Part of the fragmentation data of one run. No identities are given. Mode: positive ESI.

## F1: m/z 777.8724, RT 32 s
Peak m/z,intensity
157.0452,21.31
159.0288,57.67
269.9451,21.01
313.9311,25.07
331.9441,27.27
386.9485,17.24
386.9869,77.73
387.9702,12.54
405.0005,12.54
438.8370,11.60
485.8491,11.91
496.8552,12.54
514.8618,16.61
531.9100,19.75
540.8731,15.36
541.8830,67.72
558.8888,100.00
559.9006,27.27
644.0078,31.98
686.8027,66.75
700.3130,11.60
759.8549,28.83

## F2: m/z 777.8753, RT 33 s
Peak m/z,intensity
159.0274,25.00
175.0257,10.92
313.9322,26.15
331.9433,19.25
386.9827,63.53
413.9709,12.35
422.8135,45.12
423.7910,14.94
430.9765,11.78
438.8437,33.33
439.8510,10.92
443.8653,13.79
445.9888,13.79
496.8413,15.81
531.8941,32.76
541.8788,36.50
558.8841,100.00
559.8759,12.07
622.0417,26.73
644.0081,21.26
686.8009,55.47
759.8463,18.40

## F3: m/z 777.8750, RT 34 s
Peak m/z,intensity
157.0458,12.10
159.0288,16.26
176.0206,8.13
269.9383,7.75
313.9325,26.27
331.9454,8.13
386.9880,43.68
396.8366,7.18
422.8108,14.37
423.8526,8.51
438.8407,9.27
441.8050,12.29
514.8625,10.39
531.9081,9.64
541.8807,34.79
558.8882,100.00
559.8898,27.42
563.8868,12.29
644.0209,25.71
645.0317,9.45
686.7961,26.83
759.8521,10.39

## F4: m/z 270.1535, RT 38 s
Peak m/z,intensity
98.0608,6.51
111.1192,5.54
131.9743,12.71
141.0663,11.08
167.0239,11.40
170.0660,7.82
196.9272,9.45
202.0372,5.86
208.0234,10.10
211.1084,74.90
213.9733,10.42
259.0560,9.77
266.9085,8.14
270.1569,100.00

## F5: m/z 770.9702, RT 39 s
Peak m/z,intensity
92.0697,8.81
119.0788,9.49
175.9771,14.58
245.0080,15.26
264.9297,9.49
273.9150,10.85
289.0358,10.17
334.9667,11.87
342.9066,14.58
416.9034,30.86
438.8264,19.32
443.9303,18.64
456.9446,10.51
504.9061,12.20
516.8126,12.54
541.8805,13.22
543.9814,9.49
588.8427,10.17
622.0107,14.23
644.0406,9.49
653.4748,9.16
770.9698,100.00

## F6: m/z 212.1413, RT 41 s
Peak m/z,intensity
84.9581,12.13
115.0844,7.40
125.9859,13.61
143.0016,7.40
143.9922,6.21
152.0634,11.54
154.0684,5.92
162.0069,10.36
165.1139,6.81
166.1242,10.95
167.1201,16.27
189.0332,6.21
195.1118,100.00
212.1397,26.34

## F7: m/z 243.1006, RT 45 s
Peak m/z,intensity
84.0449,8.44
88.0433,7.81
113.9993,6.87
120.9511,6.25
126.0125,97.51
127.0158,5.62
141.0629,7.81
144.0250,30.32
151.0813,9.69
152.0258,8.12
170.0397,7.19
189.0570,5.94
197.0915,27.81
198.0317,32.50
198.0958,6.87
204.9252,8.75
214.1320,11.88
225.0867,100.00
226.0808,6.56
227.0279,5.94
227.0601,25.63
227.1426,12.19

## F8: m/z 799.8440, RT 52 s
Peak m/z,intensity
183.0847,14.37
286.9437,6.48
354.9606,6.20
371.8399,6.20
386.9391,12.67
387.3846,8.45
413.9691,6.48
416.9789,7.60
433.9483,6.20
617.2922,6.48
641.3964,7.60
644.0099,10.99
644.7863,7.32
646.0697,9.58
649.8969,7.04
671.9470,6.76
733.8976,7.89
755.8964,7.89
778.8618,11.27
778.8998,6.48
779.8535,10.42
799.8459,100.00

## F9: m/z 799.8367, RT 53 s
Peak m/z,intensity
182.0743,13.01
189.0499,6.67
269.9350,7.30
315.9465,6.98
413.9607,10.16
467.8241,8.25
521.8907,12.06
559.8871,8.57
579.9495,6.98
582.0140,8.25
586.7280,7.62
601.9238,7.62
622.0213,7.62
643.3397,8.57
643.8537,7.93
643.9891,6.98
658.6552,12.38
686.8726,8.25
705.9790,14.28
789.0088,10.79
797.3384,13.01
799.8424,100.00

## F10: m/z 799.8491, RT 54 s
Peak m/z,intensity
175.0431,8.67
176.1046,9.59
183.0667,17.65
259.0725,17.96
287.9443,10.53
315.9403,8.05
352.0403,7.74
387.9847,26.64
414.9829,8.67
466.4415,11.46
542.8598,10.53
609.5649,9.29
639.8447,8.05
644.0145,17.03
654.2953,8.05
671.9340,8.67
694.3608,9.59
705.9814,12.38
779.9208,11.15
796.6600,10.53
796.8279,12.38
799.8397,100.00

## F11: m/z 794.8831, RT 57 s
Peak m/z,intensity
171.0592,21.80
287.9297,11.07
302.9361,11.77
313.9337,18.69
386.9821,53.96
396.8426,11.77
404.9928,12.11
413.9687,13.84
484.4583,19.03
485.8318,13.15
486.8719,11.07
531.9090,27.34
537.9841,10.72
540.8628,11.77
558.8862,80.62
622.0505,10.72
686.7974,47.41
687.7833,10.72
759.8724,18.69
765.3007,13.15
777.8612,100.00
778.8692,35.99

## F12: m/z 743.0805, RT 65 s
Peak m/z,intensity
122.0535,10.30
179.0163,9.30
393.9947,10.63
448.1392,8.31
452.9120,6.98
545.0181,9.30
563.0179,5.32
607.3461,6.31
622.0236,11.63
644.0137,100.00
645.0220,18.27
650.3594,5.32
666.8178,5.65
677.9677,5.32
705.9887,6.98

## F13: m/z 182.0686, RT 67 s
Peak m/z,intensity
97.9654,12.63
98.0601,8.42
113.9640,23.68
131.9741,14.48
134.9423,7.37
139.0470,5.26
139.9647,7.89
141.9599,22.63
143.0276,7.37
159.9732,30.79
167.0455,21.58
182.0674,100.00

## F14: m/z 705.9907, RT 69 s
Peak m/z,intensity
191.9575,9.27
229.9194,8.31
247.9284,10.86
248.9765,8.95
286.8446,8.31
288.9460,12.14
307.9367,7.67
390.0101,7.99
406.9118,7.99
455.9878,10.86
477.9775,7.67
498.9360,11.18
506.9293,9.58
516.9079,8.62
525.6938,10.86
539.0035,8.31
602.0259,38.33
644.0093,100.00
645.0222,11.82
645.9817,13.10
685.9739,13.73
687.2471,10.22

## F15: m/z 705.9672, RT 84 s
Peak m/z,intensity
86.0971,13.88
248.9159,8.98
265.9575,6.33
297.9938,6.33
351.9065,5.10
384.7963,5.51
455.9867,5.10
468.7572,5.92
520.2518,5.71
538.0097,6.12
547.9231,6.12
582.0205,6.94
588.9984,5.10
602.0202,16.53
615.7548,6.33
622.0391,6.53
644.0117,100.00
645.0160,12.66
645.1542,5.10
659.8246,7.14
659.9579,5.51
665.6990,5.71

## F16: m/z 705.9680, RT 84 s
Peak m/z,intensity
83.0590,7.14
84.9564,6.65
85.0519,8.37
86.0949,11.82
107.9659,7.14
209.0885,6.90
360.2362,6.65
403.9122,7.14
414.8396,7.14
444.9568,6.65
447.4958,7.39
602.0319,16.26
603.0384,8.62
604.0218,13.79
614.7728,12.56
622.0285,7.39
636.2979,11.82
644.0095,100.00
645.0029,19.46
646.0228,6.40
686.9748,10.35
705.9775,52.69

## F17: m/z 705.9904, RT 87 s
Peak m/z,intensity
147.0583,5.94
149.9550,6.30
269.9875,5.94
282.7704,4.82
339.0099,5.01
433.7444,4.82
447.9436,4.45
464.8686,6.30
568.7639,4.45
582.0161,8.72
602.0243,14.84
603.0347,6.87
614.7762,9.28
619.9925,5.75
622.0342,4.64
625.9988,5.94
644.0158,100.00
645.0112,11.69
647.0214,5.57
657.9755,4.45
659.0262,4.45
686.9578,6.12

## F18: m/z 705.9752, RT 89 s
Peak m/z,intensity
127.0150,10.46
295.9679,5.23
309.9368,6.32
314.9458,6.10
360.9244,6.32
368.0284,5.23
457.9852,8.93
513.7003,5.45
530.0945,9.59
534.0641,5.66
559.9523,5.45
579.8778,5.23
584.9883,6.76
602.0326,11.11
614.7908,12.20
640.1075,5.66
644.0054,100.00
645.0073,9.80
685.9734,7.62
687.0069,5.66
687.8256,5.45
705.9838,42.70

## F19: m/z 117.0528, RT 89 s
Peak m/z,intensity
80.9444,73.34
87.9907,46.66
95.0455,100.00
99.0493,60.01

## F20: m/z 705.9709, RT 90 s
Peak m/z,intensity
84.9098,6.44
164.0092,5.15
296.1257,7.51
367.9346,6.87
368.6871,6.87
397.0350,5.80
453.9890,4.93
455.9939,6.22
477.9723,5.15
498.8481,4.93
513.0297,7.73
540.0037,7.94
553.9299,5.58
564.0364,4.93
566.7831,6.22
602.0206,20.81
614.6942,5.58
614.7829,6.65
624.2984,5.36
638.9900,6.01
644.0089,100.00
645.0131,18.88

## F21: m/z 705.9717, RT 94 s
Peak m/z,intensity
214.9732,5.11
265.9394,3.93
296.9483,4.91
329.9501,4.71
370.8288,3.73
409.4868,6.48
421.2256,3.93
432.8495,7.66
483.1618,6.29
517.9819,7.07
533.8308,5.11
538.0050,5.50
574.7914,6.68
581.1560,7.07
602.0239,8.84
603.0308,16.50
614.7928,5.50
644.0060,100.00
644.1063,3.93
645.0026,9.23
648.0178,5.70
705.9764,57.37

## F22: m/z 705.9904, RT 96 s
Peak m/z,intensity
86.0960,6.16
188.0072,4.17
212.9193,5.76
215.0108,4.77
230.1082,5.17
258.9699,5.76
268.9945,7.16
283.1102,5.17
309.9576,8.35
389.9778,7.16
411.9890,5.37
533.0458,6.76
554.9442,5.37
602.0235,13.32
614.7784,17.49
622.0187,10.53
624.5391,4.37
628.1968,4.97
644.0105,100.00
645.0112,14.51
685.9772,7.95
688.8259,4.37

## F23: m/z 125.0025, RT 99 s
Peak m/z,intensity
84.9595,100.00
120.9789,6.59

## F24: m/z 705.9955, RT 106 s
Peak m/z,intensity
98.9911,9.55
187.0484,5.08
286.9422,4.47
332.8693,4.47
393.9635,5.89
394.9719,4.68
395.8541,5.49
438.8690,5.29
455.9336,4.47
455.9975,4.27
456.9756,5.69
457.7491,4.06
510.7333,4.06
517.4677,4.47
520.1340,6.71
538.7672,4.06
582.0102,4.88
602.0284,19.51
614.7056,5.08
614.7716,8.74
644.0130,100.00
645.0024,7.52

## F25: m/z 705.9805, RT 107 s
Peak m/z,intensity
149.9468,5.22
159.1447,8.31
352.9517,5.70
353.9566,5.46
411.8512,6.65
497.9968,5.94
518.3735,9.74
520.2119,6.41
538.0084,5.70
553.7280,6.18
582.0080,8.31
583.2937,6.65
601.9703,6.65
602.0305,15.44
614.7740,12.12
615.5402,7.60
622.0244,12.35
644.0103,100.00
645.0119,21.62
659.9764,5.94
689.9896,8.79
705.9860,24.71

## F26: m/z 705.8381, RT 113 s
Peak m/z,intensity
82.9438,8.53
84.9577,9.90
277.0873,10.92
296.9346,9.22
297.8572,9.22
312.9336,8.87
351.9649,12.29
375.9522,10.58
386.8235,10.24
393.9692,11.26
396.9508,10.58
430.8755,7.51
465.9681,10.58
485.7622,9.22
513.7289,9.22
538.0312,10.92
554.9667,10.92
614.7833,26.27
615.7916,9.90
616.7811,10.92
644.0112,100.00
705.8358,8.87

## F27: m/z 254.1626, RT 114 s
Peak m/z,intensity
149.1299,22.64
154.9426,15.09
155.9738,19.80
167.1150,73.55
195.1110,100.00
197.1278,30.18
209.1362,21.68
231.9268,24.52
237.2320,29.24
238.1152,37.73
248.9948,20.74
252.1385,32.07

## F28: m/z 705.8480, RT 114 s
Peak m/z,intensity
247.9284,5.75
257.9264,7.25
277.1346,6.25
315.2482,10.25
351.9692,7.00
383.8719,6.00
423.8069,6.75
426.8377,8.75
443.9993,6.50
486.8590,6.00
505.9116,6.00
530.8539,7.00
538.0028,8.00
563.9856,7.00
582.0197,8.00
614.7733,12.25
622.0023,7.50
628.8663,7.50
633.7255,6.25
644.0084,100.00
645.0054,12.74
685.9772,14.50

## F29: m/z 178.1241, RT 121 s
Peak m/z,intensity
88.0058,1.25
91.0550,11.61
97.0984,2.50
113.9676,1.74
119.0486,13.98
135.9443,1.46
143.9760,1.53
158.0376,2.22
160.9985,2.22
174.1314,1.74
176.0354,1.39
178.1222,100.00

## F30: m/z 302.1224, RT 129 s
Peak m/z,intensity
173.1266,20.98
181.0846,22.21
182.0848,29.62
183.0841,18.52
189.1236,22.21
191.0639,19.76
197.1110,64.18
208.0964,19.13
210.0870,19.13
224.0970,19.13
224.9154,25.92
225.0784,19.13
225.1058,100.00
226.1087,53.07
230.8972,20.98
251.0834,30.87
257.1252,56.79
259.1361,32.09
269.0907,32.72
285.0293,22.21
285.1033,26.53
302.1209,69.73

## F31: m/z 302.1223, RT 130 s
Peak m/z,intensity
127.0503,9.38
138.0147,9.88
182.0838,12.84
194.9439,8.15
195.0920,8.15
196.0960,9.38
197.0839,13.09
198.0876,10.13
209.0866,10.62
210.0783,16.55
213.1064,7.16
223.0895,11.60
224.0940,14.82
225.1027,84.22
226.1101,25.67
257.1296,100.00
257.1722,9.13
258.1253,10.62
268.0463,7.90
269.0383,7.41
269.0913,13.33
270.1021,11.36

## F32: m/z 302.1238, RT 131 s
Peak m/z,intensity
134.9561,24.50
154.0673,25.16
156.0779,43.70
169.0821,19.21
182.0842,21.85
184.0959,20.54
192.0704,17.88
197.1059,17.88
199.1003,28.47
201.0452,17.88
211.0752,19.87
223.0882,22.52
225.0750,38.42
225.1012,100.00
227.1095,17.88
236.0503,17.88
251.0796,33.78
257.1280,74.15
258.1324,25.16
265.0749,21.85
269.0335,23.85
285.1112,18.54

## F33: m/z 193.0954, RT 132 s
Peak m/z,intensity
87.0454,3.71
89.0585,2.94
113.9419,3.25
122.0995,4.18
125.9672,3.41
134.0679,4.18
135.0416,3.71
145.0298,7.74
147.0196,2.79
155.9649,3.10
172.9571,3.25
175.0974,2.79
193.0949,100.00

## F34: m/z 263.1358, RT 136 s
Peak m/z,intensity
86.0968,1.87
143.0692,1.52
145.0236,2.04
149.0455,1.34
158.0898,2.27
159.0624,1.52
168.9271,1.46
176.9655,1.11
179.9978,1.28
186.0885,1.69
205.0246,2.45
219.0548,1.28
219.0860,1.63
227.0756,1.69
236.0934,1.11
240.0179,1.28
244.1671,1.81
251.9777,1.22
255.0272,1.28
258.2084,1.81
261.1310,100.00
263.1368,35.62

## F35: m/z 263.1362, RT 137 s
Peak m/z,intensity
249.0346,1.02
261.1315,100.00
263.1378,25.77

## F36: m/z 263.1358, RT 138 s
Peak m/z,intensity
261.1309,100.00
263.1366,36.68

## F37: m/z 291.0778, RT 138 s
Peak m/z,intensity
115.0060,3.19
115.9545,1.82
132.0689,1.82
158.0771,1.67
169.0394,2.05
172.9487,2.05
175.0015,2.66
177.0438,4.17
178.0497,4.02
189.0248,1.75
189.0480,1.75
195.0554,2.73
206.0165,2.28
219.0280,2.28
221.0743,4.86
222.0243,4.10
231.0810,8.50
260.1038,2.05
265.0880,2.50
288.8320,1.82
289.0874,100.00
291.0818,22.16

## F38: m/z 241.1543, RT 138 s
Peak m/z,intensity
86.0943,5.26
89.0588,100.00
90.0649,35.58
91.0628,4.63
127.0200,4.84
133.0881,46.11
134.0644,4.63
134.0903,95.38
135.0922,4.00
152.1103,8.21
158.9942,4.42
163.1504,5.68
166.0755,5.26
170.9584,6.95
177.1119,7.16
178.1153,15.58
186.1069,7.37
196.1247,5.05
215.0652,5.05
221.8171,5.68
228.0589,5.68
239.1471,15.58

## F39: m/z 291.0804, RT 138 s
Peak m/z,intensity
92.0269,3.76
111.0490,2.14
115.9652,1.68
134.0908,2.07
164.0653,2.27
169.0386,1.68
171.0684,1.43
177.0406,1.62
181.0454,1.55
181.9975,1.62
183.0187,1.62
221.0738,2.91
222.0281,1.68
231.0829,7.06
232.0920,1.81
233.0680,1.55
247.0803,1.81
249.0384,2.33
265.0994,5.37
288.2774,2.01
289.0885,100.00
291.0834,23.00

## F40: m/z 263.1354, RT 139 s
Peak m/z,intensity
91.0522,1.27
92.0517,1.56
110.0672,2.05
141.0280,1.91
144.0112,1.63
178.1422,1.34
190.2274,1.56
205.0842,1.42
229.0083,2.41
232.1244,1.98
238.9987,1.70
241.0366,1.42
241.1007,1.20
243.1140,2.05
251.8798,1.70
259.7346,1.84
261.0579,1.49
261.1312,100.00
261.3021,1.42
263.1344,21.65

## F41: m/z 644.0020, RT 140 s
Peak m/z,intensity
131.0779,7.10
232.8956,7.39
254.0639,7.95
270.1349,7.10
273.0137,7.67
276.0378,8.24
433.4461,9.09
459.2830,10.23
470.2883,7.39
480.8464,11.36
512.9085,10.23
545.6363,7.39
554.5361,7.95
562.0183,9.94
574.1058,8.52
582.8654,7.67
595.3542,8.24
603.0211,9.66
634.9815,8.24
640.9527,7.95
641.0140,20.74
644.0115,100.00

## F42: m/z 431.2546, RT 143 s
Peak m/z,intensity
103.0742,7.26
132.0628,18.64
133.0991,7.26
174.1299,7.26
183.1157,13.56
189.0439,8.23
201.1223,7.26
208.1046,6.78
231.1312,12.11
232.1426,10.66
239.0773,6.05
250.0679,6.05
282.1779,35.35
283.1820,6.29
290.1232,7.02
300.1953,34.86
301.0400,6.54
336.9221,6.29
349.1823,100.00
350.1820,10.66
368.0595,7.51
383.2209,5.81

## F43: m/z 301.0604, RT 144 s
Peak m/z,intensity
89.0594,35.55
107.0594,1.39
131.0725,1.03
133.0857,26.12
134.0921,1.92
151.0964,3.22
177.1110,11.32
178.1178,1.65
221.1372,1.68
239.1492,3.69
245.2255,1.00
283.1750,100.00
284.1814,12.29
285.1837,1.36

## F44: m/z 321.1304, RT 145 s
Peak m/z,intensity
124.9930,1.75
137.0333,1.52
145.0162,2.05
158.1209,2.05
161.0018,1.44
163.0350,1.59
181.0960,3.11
186.1074,1.59
205.0419,2.28
207.0588,6.07
218.0476,2.50
221.0529,1.82
258.1626,1.52
261.1306,13.43
274.0997,2.20
277.0909,1.90
278.1016,2.12
293.9482,2.50
296.9534,1.67
319.0888,3.41
319.1376,77.69
321.1329,100.00

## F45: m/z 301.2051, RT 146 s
Peak m/z,intensity
89.0597,24.51
133.0858,24.26
134.0891,1.69
161.0647,3.45
177.1125,13.92
178.1146,1.16
195.1230,2.35
221.1383,1.67
239.1489,2.70
283.1753,100.00
284.1786,13.50
285.1791,2.19

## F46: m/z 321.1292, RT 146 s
Peak m/z,intensity
261.1317,7.44
319.1370,100.00
321.1301,21.61

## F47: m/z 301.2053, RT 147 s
Peak m/z,intensity
89.0597,21.57
90.0633,1.18
133.0858,24.30
134.0890,1.74
161.0658,2.06
177.1122,13.01
178.1158,1.26
195.1230,2.25
221.1385,1.49
239.1490,2.71
283.1754,100.00
284.1790,13.09
285.1813,2.43

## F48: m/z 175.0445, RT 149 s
Peak m/z,intensity
84.0865,2.55
87.0450,3.06
98.0119,2.66
103.0400,2.35
113.0380,3.17
126.0396,2.66
129.0467,2.55
132.0432,2.45
133.0302,7.97
134.0341,2.04
135.0484,2.04
137.0169,2.04
142.0381,3.78
146.0414,18.49
150.9904,2.45
151.9921,1.84
152.0791,2.66
154.9653,2.04
155.0485,13.68
155.1014,2.25
161.0478,8.48
175.0457,100.00

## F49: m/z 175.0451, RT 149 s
Peak m/z,intensity
84.0435,4.59
107.0163,3.80
113.0354,5.06
114.9718,7.43
115.0058,3.01
122.0431,5.06
126.0446,5.54
133.0312,5.06
133.9249,3.96
146.0427,20.09
151.0333,3.96
153.0106,4.75
155.0474,27.54
157.0174,5.38
157.0563,3.64
158.9566,5.06
167.0221,3.64
175.0456,100.00

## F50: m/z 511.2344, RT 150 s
Peak m/z,intensity
120.0820,3.07
124.9807,3.69
135.0599,3.69
168.1038,4.92
198.0354,3.57
232.0364,3.57
237.1460,3.07
268.9037,3.20
311.0836,5.29
349.1811,18.44
351.0543,3.32
363.0677,3.45
367.1954,3.69
418.4869,3.07
424.1367,3.32
426.6978,3.69
431.1658,3.32
469.7064,5.41
508.1420,3.81
509.1700,7.26
509.2518,3.32
511.2356,100.00

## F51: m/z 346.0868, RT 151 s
Peak m/z,intensity
122.0612,9.29
135.0531,29.22
136.0618,8.74
141.0486,8.74
145.0483,8.20
150.0524,10.38
163.0663,14.21
173.1073,7.38
180.0123,8.74
188.0245,8.20
198.0829,9.29
202.0001,8.47
212.0363,29.22
212.0576,11.47
240.1148,9.84
247.9417,8.47
254.0888,12.84
258.1398,8.20
267.1674,8.20
298.7724,7.92
331.2024,8.47
346.0880,100.00

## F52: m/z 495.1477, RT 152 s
Peak m/z,intensity
106.0361,1.75
167.0458,1.47
185.1227,1.42
186.0905,1.36
192.1349,2.07
228.0104,1.47
239.0803,1.42
309.1278,1.36
349.0930,1.36
359.2040,1.42
375.2005,2.46
387.1204,1.36
399.9322,1.75
408.1541,1.42
411.9716,1.42
454.0205,1.80
476.1253,1.36
486.0038,1.36
487.8608,1.53
489.1845,1.47
493.1213,2.02
495.1470,100.00

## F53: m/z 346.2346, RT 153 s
Peak m/z,intensity
89.0596,40.89
90.0622,2.50
133.0858,41.75
134.0889,4.59
177.1126,18.65
178.1150,1.51
183.0784,12.60
195.1247,1.11
221.1399,3.76
239.1493,3.41
283.1746,4.27
327.2016,100.00
328.2047,30.05
329.2076,4.08
344.2271,6.44

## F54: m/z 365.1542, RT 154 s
Peak m/z,intensity
163.0257,1.51
193.0718,1.54
207.0542,2.13
225.0676,1.21
233.0614,3.02
238.0969,0.86
245.1184,0.80
251.0773,1.54
259.0870,0.86
260.2386,0.86
277.0941,4.18
278.0987,1.04
282.1325,1.04
285.9636,0.95
305.1575,7.03
306.1632,1.30
318.6620,1.18
321.1198,4.95
322.1293,1.33
362.0093,0.89
363.1631,43.77
365.1568,100.00

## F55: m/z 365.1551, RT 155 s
Peak m/z,intensity
305.1578,11.84
306.1599,2.00
363.1628,100.00
365.1572,28.00

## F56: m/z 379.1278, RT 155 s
Peak m/z,intensity
159.0333,1.68
163.0296,3.39
177.0460,3.60
181.0272,1.63
189.0448,3.80
203.0622,1.61
205.0213,1.83
207.0542,8.44
221.0674,3.41
233.0704,7.40
248.0351,2.86
249.0428,4.68
251.0832,6.29
277.0969,12.47
291.1136,4.45
292.0649,5.02
295.1051,1.61
307.0831,1.59
321.1240,8.31
337.0974,2.69
377.1407,9.92
379.1286,100.00

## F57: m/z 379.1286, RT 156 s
Peak m/z,intensity
145.0183,1.94
159.0324,2.27
163.0269,2.88
189.0430,2.36
203.0582,1.49
207.0521,5.25
221.0711,1.71
233.0690,2.92
247.0877,2.15
251.0821,4.11
261.1284,1.72
265.0926,1.14
277.0964,7.45
291.1121,1.80
292.0616,1.55
319.1386,17.37
320.1411,3.68
321.1207,4.48
337.0904,1.06
377.1426,100.00
379.1289,61.18

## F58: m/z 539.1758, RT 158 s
Peak m/z,intensity
127.0492,1.80
150.0642,1.39
193.0449,1.60
200.0543,1.60
213.0489,1.49
214.0529,2.01
235.0979,1.49
237.0861,1.54
239.0823,2.21
265.1009,1.54
290.0803,1.96
309.1374,1.44
329.0447,1.39
419.2274,8.23
421.2266,1.49
437.2403,4.68
438.2697,2.73
439.2356,1.80
506.9105,1.49
537.0008,1.49
537.2396,2.32
539.1772,100.00

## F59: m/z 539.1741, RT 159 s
Peak m/z,intensity
100.8499,2.25
103.0385,2.33
117.9190,2.89
142.9360,2.25
150.0809,2.41
151.1578,3.30
225.0698,2.09
283.1120,2.25
372.9974,2.17
416.9919,2.57
419.2271,7.15
420.2256,4.98
428.9080,2.65
434.4786,2.33
437.2297,2.41
439.2463,9.73
440.2478,2.25
483.0938,2.73
515.0173,2.17
517.4100,5.15
535.6296,2.81
539.1733,100.00

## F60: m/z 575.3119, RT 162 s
Peak m/z,intensity
161.0659,2.02
183.0785,4.82
189.0445,1.15
205.0917,100.00
206.0929,3.53
207.0555,1.11
207.0891,2.04
233.0703,1.34
277.0960,1.28
390.2018,11.00
390.7044,4.32
391.2034,1.11

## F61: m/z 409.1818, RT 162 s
Peak m/z,intensity
121.0104,0.60
145.0144,0.65
189.0364,0.67
195.0182,0.52
207.0532,0.91
213.0838,0.67
233.0628,1.45
251.0795,0.82
267.0748,1.17
277.0818,0.69
282.0430,0.56
301.1306,1.10
321.1167,1.51
349.1068,0.56
349.1829,3.39
350.1876,2.01
365.1465,1.97
368.0845,0.52
406.0842,0.89
407.1398,1.55
407.1889,40.60
409.1835,100.00

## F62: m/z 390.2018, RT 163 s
Peak m/z,intensity
87.0439,1.65
89.0596,32.84
90.0628,1.53
133.0858,35.91
134.0894,2.80
177.1123,20.08
178.1169,2.21
183.0787,1.18
205.0918,24.41
221.1376,5.00
239.1497,1.01
265.1646,2.43
283.1746,3.51
327.2024,3.93
371.2276,100.00
372.2307,23.73
373.2336,4.13
388.2542,15.93

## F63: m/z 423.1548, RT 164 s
Peak m/z,intensity
145.0180,2.66
163.0293,2.18
177.0444,2.19
181.0380,1.31
189.0442,4.92
205.0145,1.37
205.0396,1.57
207.0576,4.08
221.0706,1.69
233.0695,5.15
247.0800,1.20
249.0426,1.36
251.0810,4.90
277.0972,4.41
305.1581,2.26
321.1218,7.67
322.1264,1.66
363.1617,22.64
364.1648,2.61
365.1442,4.84
421.1685,97.07
423.1553,100.00

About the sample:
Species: Homo sapiens
MS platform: maXis
Study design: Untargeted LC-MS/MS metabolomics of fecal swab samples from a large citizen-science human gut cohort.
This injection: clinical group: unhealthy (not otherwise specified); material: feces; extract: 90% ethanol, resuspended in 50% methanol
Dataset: AmericanGut3K dataset
Accession: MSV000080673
